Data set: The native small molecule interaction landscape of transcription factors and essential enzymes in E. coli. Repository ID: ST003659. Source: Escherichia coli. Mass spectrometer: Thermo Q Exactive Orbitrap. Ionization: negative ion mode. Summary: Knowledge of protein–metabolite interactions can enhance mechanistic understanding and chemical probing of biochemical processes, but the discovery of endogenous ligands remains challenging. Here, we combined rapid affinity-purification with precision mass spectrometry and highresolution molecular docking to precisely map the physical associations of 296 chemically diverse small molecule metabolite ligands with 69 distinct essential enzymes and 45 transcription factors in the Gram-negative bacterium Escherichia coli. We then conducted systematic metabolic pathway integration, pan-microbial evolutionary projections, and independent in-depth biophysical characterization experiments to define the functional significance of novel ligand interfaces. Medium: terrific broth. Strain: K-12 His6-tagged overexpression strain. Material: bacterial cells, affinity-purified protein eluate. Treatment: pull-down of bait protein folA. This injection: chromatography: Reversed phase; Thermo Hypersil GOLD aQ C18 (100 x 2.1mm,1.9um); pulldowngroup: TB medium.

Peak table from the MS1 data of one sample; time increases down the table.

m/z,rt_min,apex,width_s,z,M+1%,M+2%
288.887,1.21,1.5e5,13,-,-,-
182.922,1.21,1.2e5,13,-,-,-
373.884,1.21,1.1e5,12,-,-,-
1085.629,1.21,1.0e5,7,-,-,-
460.823,1.21,1.0e5,7,-,-,-
119.052,1.22,1.8e5,22,-,-,-
227.947,1.22,1.3e5,17,-,-,-
343.896,1.22,1.2e5,15,-,-,-
237.931,1.22,9.6e4,19,-,-,-
196.966,1.22,9.3e4,8,-,-,-
149.008,1.24,1.5e5,41,-,-,-
164.963,1.24,1.5e5,20,-,-,-
198.935,1.24,1.4e5,30,-,-,-
429.846,1.24,1.4e5,16,-,-,-
323.882,1.24,1.2e5,13,-,-,-
335.397,1.24,1.2e5,13,-,-,-
542.808,1.24,1.1e5,15,-,-,-
226.931,1.24,1.0e5,18,-,-,-
476.836,1.24,9.4e4,14,-,-,-
253.927,1.24,9.1e4,12,-,-,-
387.877,1.26,1.8e5,15,-,-,-
354.891,1.26,1.5e5,14,-,-,-
187.954,1.26,1.3e5,21,-,-,-
230.927,1.26,1.1e5,17,-,-,-
159.101,1.26,8.8e4,54,-,-,-
161.117,1.28,1.5e5,39,-,-,-
482.829,1.28,1.5e5,14,-,-,-
293.919,1.28,1.3e5,14,-,-,-
343.879,1.28,6.5e4,11,-,-,-
577.801,1.28,4.7e4,6,-,-,-
304.900,1.30,1.9e5,23,-,-,-
348.887,1.30,1.7e5,15,-,-,-
137.890,1.30,1.7e5,14,-,-,-
147.065,1.30,9.9e4,34,-,-,-
336.891,1.30,9.6e4,14,-,-,-
185.970,1.30,4.6e4,17,-,-,-
171.959,1.32,1.5e5,20,-,-,-
330.879,1.32,1.1e5,24,-,-,-
270.928,1.32,1.1e5,17,-,-,-
186.938,1.32,7.4e4,29,-,-,-
